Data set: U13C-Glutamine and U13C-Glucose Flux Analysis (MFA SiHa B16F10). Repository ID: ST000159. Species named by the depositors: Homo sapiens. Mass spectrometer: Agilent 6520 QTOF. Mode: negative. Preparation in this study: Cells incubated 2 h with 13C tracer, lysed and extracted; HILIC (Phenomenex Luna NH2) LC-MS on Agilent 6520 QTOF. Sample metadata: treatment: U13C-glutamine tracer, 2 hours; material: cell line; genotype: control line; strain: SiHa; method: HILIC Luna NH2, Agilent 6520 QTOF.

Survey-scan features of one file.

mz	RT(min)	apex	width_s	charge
841.550	4.00	1.4e3	32	-
218.041	4.00	1.3e3	34	-
89.111	4.00	1.2e3	65	-
392.287	4.00	9.4e2	12	-
698.555	4.02	1.7e3	26	1
125.026	4.02	1.6e3	8	-
284.043	4.02	1.5e3	17	-
215.164	4.02	1.2e3	53	-
205.050	4.02	1.2e3	10	-
243.071	4.02	9.6e2	9	-
499.369	4.02	9.6e2	12	-
213.092	4.02	9.1e2	19	-
815.562	4.04	1.7e3	31	-
694.480	4.04	1.4e3	23	1
1041.041	4.04	1.4e3	150	-
242.218	4.04	1.1e3	10	-
334.146	4.05	1.9e3	54	-
355.049	4.05	1.4e3	24	-
243.066	4.05	1.2e3	13	-
209.074	4.07	1.4e3	26	-
326.034	4.07	1.0e3	30	-
712.490	4.07	1.0e3	32	-
187.038	4.07	1.0e3	11	-
546.172	4.09	2.5e3	89	-
549.182	4.09	2.3e3	86	-
895.597	4.09	1.7e3	7	-
240.077	4.09	1.7e3	19	-
317.121	4.09	1.3e3	38	-
225.186	4.09	1.2e3	26	-
146.080	4.09	1.1e3	76	-
249.077	4.10	1.7e3	84	-
169.069	4.10	1.2e3	18	-
935.637	4.10	1.1e3	24	-
277.021	4.12	2.7e3	13	-
157.036	4.12	2.6e3	46	-
855.504	4.12	2.3e3	26	1
865.572	4.12	2.1e3	44	-
284.040	4.12	1.5e3	43	-
463.095	4.12	1.5e3	96	-
826.558	4.12	1.2e3	41	1
905.520	4.12	8.9e2	17	-
87.010	4.14	1.6e3	48	-
270.218	4.14	1.5e3	11	-
876.574	4.14	1.1e3	63	1
407.156	4.14	1.0e3	6	-
188.985	4.14	1.0e3	12	-
472.199	4.14	9.1e2	28	-
213.186	4.15	2.5e3	29	-
867.548	4.15	1.6e3	32	1
115.036	4.15	1.0e3	46	-
277.017	4.17	3.1e3	16	-
831.503	4.17	2.6e3	22	-
449.277	4.17	1.6e3	20	-
392.291	4.17	9.1e2	17	-
355.121	4.19	1.5e3	28	-
162.048	4.19	1.4e3	36	-
299.258	4.20	2.9e3	36	1
151.048	4.20	1.8e3	13	-
559.188	4.20	1.5e3	30	-
136.017	4.20	1.4e3	22	-
358.133	4.22	2.8e3	35	-
870.555	4.22	1.8e3	25	-
270.151	4.22	1.2e3	29	-
120.039	4.24	2.8e3	60	-
843.539	4.24	2.0e3	23	-
536.181	4.24	1.6e3	35	-
845.544	4.24	1.4e3	21	-
832.507	4.24	1.3e3	22	-
400.129	4.24	1.1e3	30	-
388.187	4.24	1.1e3	17	-
805.489	4.25	2.0e3	22	1
819.520	4.25	1.7e3	28	1
897.562	4.25	1.7e3	21	-
107.036	4.27	3.1e3	54	-
806.490	4.27	1.1e3	21	-
363.021	4.27	9.2e2	5	-
737.498	4.27	8.9e2	5	-
357.144	4.29	2.0e3	24	-
151.045	4.29	1.7e3	9	-
203.052	4.29	9.5e2	27	-
763.518	4.30	2.7e3	12	-
623.415	4.30	2.6e3	22	1
299.152	4.30	2.1e3	26	-
844.542	4.32	1.2e3	24	-
205.053	4.32	9.9e2	42	-
479.178	4.32	9.7e2	15	-
822.536	4.34	1.7e3	21	-
417.074	4.34	1.5e3	35	-
244.137	4.34	1.5e3	25	-
483.292	4.34	1.1e3	23	-
537.205	4.34	1.0e3	9	-
414.139	4.34	1.0e3	11	-
235.182	4.35	1.4e3	9	-
558.184	4.35	1.2e3	16	-
291.101	4.35	1.0e3	9	-
275.106	4.35	9.9e2	21	-
153.021	4.35	9.0e2	23	-
482.293	4.37	1.8e3	29	-
424.202	4.37	1.6e3	29	-
249.072	4.37	1.4e3	10	-
900.570	4.37	1.1e3	20	1
169.070	4.39	1.5e3	30	-
304.051	4.39	1.2e3	15	-
355.124	4.39	1.1e3	13	-
309.171	4.39	1.1e3	19	-
209.080	4.39	9.7e2	16	-
152.042	4.39	9.5e2	35	-
326.032	4.39	9.2e2	18	-
282.036	4.40	1.8e3	14	-
166.050	4.40	1.1e3	39	-
122.061	4.40	8.9e2	24	-
150.055	4.44	3.1e3	53	-
185.154	4.44	1.9e3	25	-
162.050	4.44	1.2e3	26	-
151.049	4.44	9.5e2	4	-
810.514	4.45	9.4e2	8	1
299.300	4.45	9.4e2	9	-
205.053	4.45	9.2e2	13	-
874.559	4.49	2.0e3	22	-
899.564	4.49	1.8e3	28	-
286.102	4.49	1.1e3	33	-
138.056	4.49	1.1e3	15	-
241.210	4.49	1.0e3	10	-
852.572	4.49	9.4e2	40	-
210.075	4.50	2.5e3	61	-
271.226	4.50	2.5e3	45	-
166.052	4.50	9.1e2	8	-
295.135	4.50	9.1e2	7	-
216.037	4.52	2.0e3	50	-
240.078	4.52	1.8e3	22	-
849.559	4.55	1.4e3	9	-
152.043	4.55	9.1e2	4	-
285.046	4.57	1.4e3	13	-
184.059	4.57	1.4e3	12	-
601.234	4.57	1.3e3	58	-
227.202	4.59	2.0e3	8	-
374.177	4.59	1.5e3	50	-
357.150	4.60	1.3e3	8	-
270.158	4.60	1.0e3	14	-
329.142	4.67	1.4e3	9	-
653.532	4.67	9.4e2	22	-
467.178	4.69	1.0e3	17	-
352.855	4.69	9.4e2	35	-
138.019	4.70	1.5e3	26	-
480.181	4.70	9.8e2	20	-
273.104	4.70	9.4e2	10	-
243.075	4.74	1.1e3	11	-
388.172	4.74	1.0e3	15	-
883.534	4.75	1.2e3	38	-
701.588	4.75	1.1e3	30	1
118.076	4.77	2.6e3	72	-
388.815	4.77	1.1e3	63	-
156.064	4.79	1.6e3	41	-
600.234	4.80	2.4e3	55	-
258.075	4.80	1.7e3	41	-
205.159	4.80	1.1e3	59	-
444.404	4.80	9.7e2	23	-
467.172	4.80	9.2e2	5	-
849.557	4.82	1.9e3	52	-
897.630	4.82	1.5e3	30	-
330.119	4.82	1.3e3	10	-
386.817	4.82	1.1e3	61	-
921.635	4.82	1.1e3	8	-
803.562	4.82	1.1e3	38	1
269.144	4.84	2.4e3	11	-
232.058	4.84	1.1e3	16	-
466.175	4.85	2.2e3	37	-
479.174	4.85	1.8e3	57	-
806.993	4.85	1.3e3	9	-
739.512	4.85	1.3e3	29	-
330.112	4.85	1.2e3	9	-
93.035	4.87	2.2e3	80	-
389.307	4.87	1.8e3	45	-
347.141	4.87	1.2e3	6	-
115.075	4.87	1.1e3	83	-
243.076	4.87	1.0e3	14	-
356.133	4.87	9.9e2	9	-
914.584	4.89	1.3e3	45	-
286.099	4.90	1.2e3	15	-
304.137	4.90	1.1e3	20	-
821.569	4.90	9.0e2	13	-
354.853	4.90	8.9e2	73	-
802.559	4.92	1.9e3	56	-
121.032	4.92	1.1e3	22	-
407.157	4.94	2.5e3	45	-
216.039	4.94	1.3e3	12	-
329.283	4.94	9.9e2	16	-
227.200	4.95	2.4e3	48	-
401.124	4.95	9.2e2	32	-
921.632	4.97	1.7e3	40	1
422.179	4.97	1.7e3	53	-
923.645	4.97	1.3e3	31	1
202.054	4.97	9.4e2	9	-
351.133	4.99	2.3e3	30	-
793.307	4.99	9.3e2	46	-
738.506	5.00	2.4e3	36	-
895.615	5.00	2.2e3	36	1
852.570	5.00	9.7e2	32	-
330.115	5.02	1.7e3	18	-
199.132	5.02	1.4e3	23	-
716.521	5.02	1.3e3	34	1
347.140	5.02	1.3e3	6	-
875.589	5.02	1.1e3	20	-
304.132	5.02	9.2e2	7	-
467.176	5.02	9.1e2	12	-
689.496	5.02	9.0e2	31	-
315.252	5.02	9.0e2	42	-
287.102	5.04	1.5e3	41	-
374.118	5.04	1.0e3	8	-
232.057	5.04	9.6e2	11	-
432.145	5.04	9.5e2	9	-
208.071	5.05	1.6e3	27	-
173.116	5.05	1.6e3	43	-
331.265	5.07	1.8e3	18	-
688.492	5.07	1.8e3	36	-
205.077	5.09	1.2e3	14	-
671.465	5.09	9.6e2	47	-
443.132	5.09	9.1e2	38	-
166.076	5.10	2.9e3	44	-
342.150	5.10	2.7e3	25	-
246.074	5.10	2.3e3	54	-
766.525	5.10	2.1e3	47	-
331.267	5.10	2.0e3	54	-
838.553	5.10	1.0e3	38	-
391.152	5.10	9.9e2	30	-
483.171	5.10	9.8e2	18	-
443.140	5.10	9.4e2	9	-
715.511	5.12	2.4e3	32	-
902.580	5.12	1.4e3	23	-
376.144	5.14	2.8e3	40	-
867.591	5.14	2.0e3	44	-
934.628	5.14	9.8e2	18	1
247.051	5.14	9.7e2	12	-
150.046	5.15	1.9e3	27	-
172.106	5.15	1.9e3	49	-
289.061	5.15	1.6e3	45	-
311.142	5.15	1.5e3	5	-
891.586	5.15	1.3e3	24	-
401.122	5.15	1.2e3	13	-
351.035	5.17	2.2e3	25	-
868.580	5.17	1.6e3	50	-
286.100	5.17	1.2e3	42	-
361.010	5.17	1.2e3	33	-
334.141	5.17	1.1e3	37	-
173.958	5.17	1.0e3	19	-
188.034	5.17	9.2e2	25	-
441.133	5.19	2.2e3	22	-
901.581	5.19	1.9e3	23	-
173.078	5.19	1.0e3	9	-
367.237	5.19	1.0e3	12	-
243.174	5.19	9.8e2	10	-
205.083	5.20	1.7e3	7	-
429.158	5.20	1.6e3	33	-
319.112	5.20	1.1e3	12	-
302.106	5.20	1.0e3	9	-
325.174	5.20	9.3e2	16	-
168.061	5.22	1.7e3	21	-
247.047	5.22	1.6e3	10	-
277.158	5.22	1.4e3	21	-
960.644	5.22	1.2e3	28	-
191.126	5.22	9.9e2	19	-
407.159	5.24	2.1e3	33	1
146.028	5.24	2.0e3	200	-
385.158	5.24	1.9e3	34	-
208.070	5.24	1.8e3	34	-
159.099	5.24	1.5e3	36	-
142.065	5.24	1.3e3	31	-
352.854	5.25	9.3e2	42	-
398.121	5.25	9.0e2	38	-
892.603	5.27	1.2e3	35	1
742.536	5.27	1.0e3	39	-
390.148	5.29	3.0e3	33	-
291.102	5.29	1.0e3	50	-
388.166	5.29	9.6e2	11	-
351.041	5.30	2.0e3	9	-
185.117	5.30	1.7e3	41	-
374.119	5.30	1.2e3	13	-
152.041	5.30	1.1e3	38	-
256.096	5.32	1.7e3	13	-
335.107	5.32	1.4e3	32	-
226.067	5.32	1.1e3	24	-
392.293	5.32	9.2e2	9	-
332.114	5.32	9.2e2	7	-
202.050	5.32	9.0e2	28	-
292.072	5.34	1.4e3	17	-
127.112	5.34	1.4e3	25	-
117.018	5.34	1.3e3	32	-
750.536	5.34	1.1e3	13	-
600.239	5.35	1.3e3	4	-
311.143	5.35	1.2e3	11	-
326.029	5.35	1.1e3	6	-
740.521	5.37	1.5e3	53	-
129.089	5.37	1.4e3	27	-
205.084	5.39	1.1e3	10	-
301.098	5.39	9.6e2	16	-
88.041	5.40	3.1e3	113	-
125.023	5.40	2.2e3	139	-
329.114	5.40	1.7e3	7	-
415.154	5.40	1.7e3	40	-
356.135	5.40	1.7e3	17	-
411.093	5.40	9.3e2	28	-
843.585	5.42	1.9e3	21	-
177.042	5.42	1.6e3	89	-
287.099	5.42	1.1e3	21	-
372.109	5.45	1.2e3	42	-
429.165	5.45	1.0e3	8	-
197.021	5.49	1.1e3	21	-
216.034	5.54	9.9e2	10	-
360.122	5.55	1.6e3	11	1
177.044	5.55	1.2e3	7	-
188.034	5.55	1.1e3	14	-
332.114	5.57	1.1e3	19	-
407.152	5.57	1.1e3	16	-
261.057	5.59	1.6e3	13	-
350.093	5.59	1.5e3	47	-
356.133	5.59	9.8e2	7	-
222.019	5.59	8.9e2	8	-
546.130	5.60	1.7e3	60	1
599.312	5.60	1.3e3	71	-
824.578	5.60	1.3e3	42	-
469.157	5.60	1.2e3	38	-
741.525	5.60	9.5e2	40	-
230.048	5.60	9.0e2	24	-
468.152	5.62	2.0e3	60	-
958.973	5.62	9.8e2	63	-
146.078	5.62	9.5e2	9	-
216.037	5.62	9.0e2	21	-
150.042	5.64	1.7e3	28	-
663.224	5.64	1.1e3	18	-
373.172	5.65	2.8e3	54	1
360.118	5.65	1.5e3	30	-
197.024	5.65	1.3e3	11	-
850.595	5.67	1.4e3	43	-
330.109	5.67	1.0e3	4	-
329.107	5.69	1.5e3	10	-
155.945	5.69	9.9e2	14	-
843.593	5.70	2.2e3	74	-
779.564	5.70	1.2e3	22	-
302.101	5.70	9.3e2	7	-
289.057	5.74	1.4e3	16	-
261.058	5.75	1.9e3	29	-
177.038	5.75	1.3e3	11	-
778.560	5.77	2.0e3	61	1
241.079	5.80	1.2e3	13	-
268.102	5.82	1.1e3	32	-
479.170	5.82	9.1e2	29	-
844.579	5.84	2.0e3	78	1
292.073	5.85	1.8e3	34	-
174.058	5.85	1.4e3	28	-
208.071	5.87	1.8e3	24	-
182.055	5.87	1.0e3	27	-
233.043	5.87	9.4e2	14	-
662.228	5.89	2.2e3	62	1
828.579	5.89	1.1e3	57	-
774.548	5.92	3.0e3	56	-
222.014	5.92	1.1e3	17	-
807.557	5.92	1.0e3	48	-
199.169	5.92	9.9e2	29	-
407.161	5.92	9.3e2	5	-
780.541	5.92	8.9e2	23	1
436.159	5.94	2.7e3	53	1
233.047	5.95	1.1e3	16	-
319.103	5.97	1.6e3	40	-
131.085	5.97	1.2e3	10	-
272.103	5.97	9.3e2	11	-
421.181	5.99	1.2e3	25	-
198.072	5.99	1.0e3	30	-
146.080	5.99	1.0e3	24	-
806.561	6.00	2.0e3	51	-
826.589	6.00	1.6e3	52	1
777.572	6.00	1.0e3	49	-
155.945	6.00	9.8e2	8	-
328.113	6.04	2.7e3	22	-
286.103	6.04	1.0e3	10	-
263.035	6.04	9.1e2	7	-
141.016	6.05	2.7e3	192	-
868.602	6.05	2.6e3	49	-
776.568	6.05	2.2e3	53	-
421.175	6.07	1.1e3	12	-
387.175	6.09	1.2e3	12	-
853.609	6.09	1.1e3	33	-
869.606	6.14	1.4e3	52	-
194.940	6.14	1.3e3	16	-
292.071	6.15	1.9e3	5	-
430.059	6.15	1.5e3	24	-
854.594	6.15	1.5e3	36	1
192.987	6.15	1.0e3	18	-
852.605	6.17	1.9e3	42	-
854.592	6.17	1.4e3	27	1
728.525	6.17	9.4e2	45	-
831.593	6.19	1.4e3	42	-
209.069	6.19	9.7e2	14	-
392.286	6.20	1.2e3	11	-
173.093	6.20	1.0e3	10	-
870.594	6.22	1.3e3	49	-
204.078	6.22	9.8e2	6	-
353.084	6.22	9.7e2	15	-
221.013	6.24	3.0e3	20	-
830.589	6.24	2.6e3	45	-
261.059	6.24	1.3e3	19	-
